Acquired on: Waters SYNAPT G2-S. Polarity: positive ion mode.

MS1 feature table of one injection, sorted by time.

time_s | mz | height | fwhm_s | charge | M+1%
758 | 612.181 | 3.1e2 | 56 | - | -
758 | 177.139 | 2.5e2 | 48 | - | -
758 | 172.098 | 2.2e2 | 39 | - | -
763 | 164.118 | 6.6e2 | 240 | - | -
763 | 467.204 | 5.6e2 | 15 | - | -
763 | 430.389 | 5.1e2 | 28 | - | -
763 | 153.103 | 4.0e2 | 232 | - | -
763 | 184.111 | 3.2e2 | 111 | - | -
763 | 317.050 | 2.9e2 | 64 | - | -
763 | 259.078 | 2.5e2 | 33 | - | -
763 | 350.255 | 2.3e2 | 39 | - | -
763 | 191.117 | 2.1e2 | 56 | - | -
763 | 168.138 | 1.5e2 | 36 | - | -
766 | 123.092 | 1.7e3 | 232 | - | -
766 | 483.177 | 7.6e2 | 24 | - | -
766 | 289.125 | 5.8e2 | 72 | - | -
766 | 818.674 | 5.5e2 | 31 | - | -
766 | 499.152 | 5.4e2 | 15 | - | -
766 | 698.775 | 4.6e2 | 44 | - | -
766 | 166.109 | 4.0e2 | 220 | - | -
766 | 347.130 | 3.9e2 | 64 | - | -
766 | 832.685 | 3.1e2 | 90 | - | -
766 | 181.115 | 3.1e2 | 59 | - | -
766 | 504.845 | 2.4e2 | 33 | - | -
766 | 444.241 | 2.2e2 | 20 | - | -
766 | 289.157 | 2.1e2 | 56 | - | -
770 | 152.119 | 7.5e2 | 72 | - | -
770 | 130.066 | 5.6e2 | 147 | - | -
770 | 549.193 | 3.5e2 | 56 | - | -
770 | 221.162 | 3.1e2 | 39 | - | -
770 | 847.705 | 2.9e2 | 52 | - | -
774 | 179.064 | 1.4e3 | 248 | - | -
774 | 377.120 | 1.1e3 | 187 | 1 | 19
774 | 158.097 | 9.7e2 | 204 | - | -
774 | 230.248 | 6.5e2 | 244 | - | -
774 | 803.644 | 4.0e2 | 72 | - | -
774 | 274.099 | 3.7e2 | 40 | - | -
774 | 400.217 | 2.8e2 | 120 | - | -
774 | 245.114 | 2.8e2 | 28 | - | -
778 | 230.143 | 7.7e2 | 147 | - | -
778 | 832.678 | 4.6e2 | 35 | - | -
778 | 257.099 | 2.8e2 | 44 | - | -
782 | 138.103 | 1.2e3 | 89 | - | -
782 | 381.108 | 5.4e2 | 56 | - | -
782 | 191.129 | 4.2e2 | 71 | - | -
782 | 208.144 | 3.6e2 | 20 | - | -
782 | 155.155 | 2.8e2 | 36 | - | -
782 | 206.129 | 2.3e2 | 72 | - | -
782 | 232.144 | 2.2e2 | 20 | - | -
782 | 363.107 | 2.1e2 | 49 | - | -
786 | 154.099 | 4.3e2 | 36 | - | -
786 | 190.134 | 4.1e2 | 16 | - | -
786 | 161.108 | 3.9e2 | 71 | - | -
786 | 199.094 | 3.8e2 | 63 | - | -
786 | 559.096 | 3.7e2 | 16 | - | -
786 | 259.114 | 3.2e2 | 28 | - | -
786 | 461.140 | 3.1e2 | 69 | - | -
786 | 631.271 | 2.5e2 | 28 | - | -
786 | 352.101 | 2.2e2 | 36 | - | -
791 | 375.214 | 2.1e3 | 235 | - | -
791 | 273.167 | 1.9e3 | 244 | - | -
791 | 333.094 | 1.2e3 | 192 | - | -
791 | 463.877 | 5.4e2 | 20 | - | -
791 | 342.856 | 4.9e2 | 31 | - | -
791 | 180.113 | 4.3e2 | 136 | - | -
791 | 313.161 | 4.0e2 | 31 | - | -
791 | 401.140 | 3.6e2 | 28 | - | -
791 | 203.129 | 3.4e2 | 52 | - | -
791 | 182.129 | 2.8e2 | 87 | - | -
794 | 403.109 | 1.4e3 | 17 | - | -
794 | 110.072 | 9.6e2 | 232 | - | -
794 | 139.915 | 8.8e2 | 44 | - | -
794 | 290.074 | 8.7e2 | 204 | - | -
794 | 494.809 | 8.0e2 | 20 | - | -
794 | 177.114 | 7.3e2 | 33 | - | -
794 | 259.915 | 5.6e2 | 28 | - | -
794 | 123.941 | 5.2e2 | 28 | - | -
794 | 167.080 | 4.8e2 | 33 | - | -
794 | 168.113 | 4.5e2 | 35 | - | -
794 | 193.132 | 4.5e2 | 76 | - | -
794 | 166.120 | 4.2e2 | 23 | - | -
794 | 411.863 | 4.1e2 | 48 | - | -
794 | 249.047 | 3.9e2 | 132 | - | -
794 | 245.135 | 3.8e2 | 87 | - | -
794 | 417.114 | 3.4e2 | 51 | - | -
794 | 134.097 | 3.0e2 | 87 | - | -
798 | 630.782 | 1.1e3 | 12 | 1 | 22
798 | 112.896 | 9.5e2 | 112 | - | -
798 | 339.158 | 9.3e2 | 17 | - | -
798 | 206.886 | 8.6e2 | 20 | - | -
798 | 480.832 | 8.2e2 | 17 | - | -
798 | 562.794 | 8.0e2 | 20 | - | -
798 | 520.819 | 7.8e2 | 12 | - | -
798 | 672.771 | 7.7e2 | 20 | - | -
798 | 439.148 | 7.1e2 | 12 | - | -
798 | 108.081 | 6.9e2 | 24 | - | -
798 | 136.087 | 6.2e2 | 76 | - | -
798 | 504.842 | 5.8e2 | 12 | - | -
798 | 114.894 | 5.0e2 | 40 | - | -
798 | 400.816 | 5.0e2 | 33 | - | -
798 | 266.841 | 5.0e2 | 68 | - | -
798 | 318.125 | 4.7e2 | 68 | - | -
798 | 449.199 | 4.3e2 | 25 | - | -
802 | 166.098 | 2.0e3 | 24 | - | -
802 | 232.896 | 2.0e3 | 28 | - | -
802 | 100.112 | 1.3e3 | 24 | - | -
802 | 149.082 | 1.3e3 | 12 | - | -
802 | 216.922 | 1.2e3 | 12 | - | -
802 | 120.081 | 5.6e2 | 36 | - | -
811 | 108.962 | 2.0e3 | 13 | - | -
811 | 156.890 | 1.7e3 | 13 | - | -
811 | 213.889 | 1.5e3 | 13 | - | -
811 | 197.916 | 1.5e3 | 20 | - | -
811 | 133.064 | 1.3e3 | 25 | - | -
811 | 258.862 | 8.9e2 | 24 | - | -
811 | 230.868 | 3.9e2 | 20 | - | -
811 | 101.987 | 3.5e2 | 28 | - | -
811 | 174.091 | 3.3e2 | 87 | - | -
811 | 110.976 | 3.0e2 | 41 | - | -
814 | 154.967 | 5.8e2 | 28 | - | -
814 | 237.864 | 3.5e2 | 15 | - | -
819 | 279.864 | 1.4e3 | 36 | 1 | 26
819 | 357.842 | 9.0e2 | 36 | - | -
819 | 137.947 | 4.1e2 | 20 | - | -
819 | 146.953 | 3.5e2 | 41 | - | -
819 | 158.002 | 2.4e2 | 39 | - | -
822 | 275.888 | 1.7e3 | 47 | - | -
822 | 111.969 | 1.3e3 | 36 | - | -
822 | 135.992 | 1.2e3 | 16 | - | -
822 | 392.813 | 1.1e3 | 28 | - | -
822 | 116.976 | 8.8e2 | 32 | - | -
822 | 217.860 | 8.1e2 | 36 | - | -
822 | 115.979 | 7.0e2 | 33 | - | -
822 | 100.933 | 5.9e2 | 41 | - | -
822 | 325.870 | 4.2e2 | 36 | - | -
822 | 112.980 | 3.3e2 | 36 | - | -
822 | 162.938 | 2.4e2 | 23 | - | -
826 | 172.977 | 2.1e3 | 39 | - | -
826 | 247.892 | 1.5e3 | 39 | - | -
826 | 201.887 | 1.5e3 | 43 | - | -
826 | 246.863 | 1.3e3 | 32 | - | -
826 | 258.886 | 9.5e2 | 32 | - | -
826 | 219.898 | 7.9e2 | 32 | - | -
826 | 172.862 | 7.4e2 | 35 | - | -
826 | 453.784 | 6.9e2 | 24 | - | -
826 | 160.965 | 6.6e2 | 36 | - | -
826 | 196.411 | 6.3e2 | 20 | - | -
826 | 131.963 | 6.0e2 | 20 | - | -
826 | 188.937 | 5.7e2 | 55 | - | -
826 | 186.956 | 5.5e2 | 32 | - | -
826 | 250.954 | 5.5e2 | 67 | - | -
826 | 185.893 | 5.2e2 | 24 | - | -
826 | 136.463 | 5.1e2 | 23 | - | -
826 | 260.862 | 4.4e2 | 31 | - | -
826 | 192.930 | 4.1e2 | 23 | - | -
826 | 234.940 | 3.8e2 | 20 | - | -
826 | 231.893 | 3.7e2 | 43 | - | -
826 | 260.889 | 3.7e2 | 31 | - | -
826 | 233.878 | 3.6e2 | 24 | - | -
826 | 173.870 | 3.5e2 | 24 | - | -
826 | 156.966 | 3.1e2 | 36 | - | -
826 | 219.935 | 2.8e2 | 35 | - | -
826 | 408.787 | 2.5e2 | 55 | - | -
826 | 182.933 | 2.4e2 | 43 | - | -
826 | 274.887 | 2.2e2 | 28 | - | -
826 | 127.458 | 2.1e2 | 20 | - | -
826 | 252.829 | 1.9e2 | 31 | - | -
826 | 227.951 | 1.8e2 | 24 | - | -
830 | 124.956 | 1.5e3 | 39 | - | -
830 | 145.930 | 1.3e3 | 51 | - | -
830 | 303.884 | 1.3e3 | 39 | - | -
830 | 234.862 | 1.3e3 | 35 | - | -
830 | 101.940 | 1.2e3 | 39 | - | -
830 | 411.754 | 1.2e3 | 36 | - | -
830 | 197.908 | 1.1e3 | 24 | - | -
830 | 218.867 | 9.9e2 | 43 | - | -
830 | 322.889 | 7.5e2 | 23 | - | -
830 | 139.963 | 6.2e2 | 36 | - | -
830 | 389.815 | 5.9e2 | 24 | - | -
830 | 191.932 | 5.7e2 | 43 | - | -
830 | 240.390 | 4.3e2 | 24 | - | -
830 | 183.956 | 4.1e2 | 16 | - | -
830 | 102.013 | 3.7e2 | 47 | - | -
830 | 124.976 | 3.6e2 | 28 | - | -
830 | 313.882 | 3.0e2 | 21 | - | -
830 | 293.857 | 2.8e2 | 43 | - | -
830 | 135.946 | 2.7e2 | 47 | - | -
830 | 402.806 | 2.7e2 | 28 | - | -
830 | 174.938 | 2.6e2 | 44 | - | -
830 | 261.920 | 2.6e2 | 28 | - | -
830 | 335.858 | 2.4e2 | 24 | - | -
830 | 272.889 | 1.8e2 | 36 | - | -
830 | 190.872 | 1.4e2 | 31 | - | -
834 | 411.758 | 1.3e3 | 35 | - | -
834 | 276.884 | 1.2e3 | 28 | 1 | 17
834 | 135.993 | 1.1e3 | 20 | - | -
834 | 222.959 | 7.6e2 | 51 | - | -
834 | 192.922 | 7.2e2 | 47 | - | -
834 | 193.930 | 6.1e2 | 63 | - | -
834 | 396.793 | 5.0e2 | 23 | - | -
834 | 177.966 | 4.9e2 | 39 | - | -
834 | 224.906 | 4.2e2 | 32 | - | -
834 | 288.917 | 4.0e2 | 44 | - | -
834 | 348.885 | 3.9e2 | 39 | - | -
834 | 238.935 | 3.7e2 | 59 | - | -
834 | 157.962 | 3.4e2 | 23 | - | -
834 | 290.857 | 3.3e2 | 55 | - | -
834 | 445.805 | 2.5e2 | 28 | - | -
834 | 358.840 | 1.8e2 | 28 | - | -
839 | 367.827 | 5.5e2 | 47 | - | -
839 | 185.928 | 3.4e2 | 32 | - | -
839 | 178.908 | 3.3e2 | 60 | - | -
839 | 110.960 | 3.2e2 | 32 | - | -
839 | 412.751 | 2.3e2 | 32 | - | -
839 | 379.782 | 2.3e2 | 20 | - | -
839 | 409.762 | 1.9e2 | 36 | - | -
839 | 408.854 | 1.8e2 | 40 | - | -
842 | 219.929 | 6.2e2 | 43 | - | -
842 | 216.934 | 3.8e2 | 35 | - | -
842 | 220.926 | 3.6e2 | 67 | - | -
842 | 255.943 | 3.4e2 | 63 | - | -
842 | 317.855 | 3.2e2 | 23 | - | -
842 | 168.918 | 3.1e2 | 36 | - | -
842 | 128.971 | 2.8e2 | 47 | - | -
842 | 212.939 | 2.0e2 | 23 | - | -
847 | 177.901 | 5.5e2 | 67 | - | -
847 | 153.912 | 4.1e2 | 60 | - | -
847 | 181.072 | 4.0e2 | 68 | - | -
847 | 169.932 | 3.6e2 | 75 | - | -
847 | 325.862 | 2.4e2 | 36 | - | -
850 | 392.815 | 6.0e2 | 24 | 1 | 19
850 | 217.894 | 3.1e2 | 40 | - | -
850 | 231.911 | 2.9e2 | 24 | - | -
850 | 375.848 | 2.7e2 | 51 | - | -
850 | 229.155 | 2.1e2 | 28 | - | -
850 | 467.809 | 1.4e2 | 20 | - | -
850 | 355.804 | 1.2e2 | 28 | - | -
853 | 375.852 | 2.9e2 | 80 | - | -
853 | 116.928 | 2.5e2 | 43 | - | -
853 | 127.979 | 2.1e2 | 24 | - | -
853 | 131.970 | 1.5e2 | 31 | - | -
858 | 114.960 | 4.2e2 | 47 | - | -
858 | 210.931 | 3.7e2 | 40 | - | -
858 | 219.861 | 1.4e2 | 24 | - | -
862 | 335.863 | 2.7e2 | 47 | - | -
862 | 207.944 | 2.4e2 | 44 | - | -
862 | 386.836 | 1.8e2 | 60 | - | -
866 | 177.923 | 1.6e2 | 21 | - | -
866 | 305.926 | 1.6e2 | 24 | - | -
870 | 226.966 | 2.4e2 | 34 | - | -
874 | 369.828 | 2.1e2 | 47 | - | -
878 | 273.890 | 5.5e2 | 70 | - | -
878 | 211.107 | 1.6e2 | 34 | - | -
886 | 232.985 | 4.5e2 | 23 | - | -
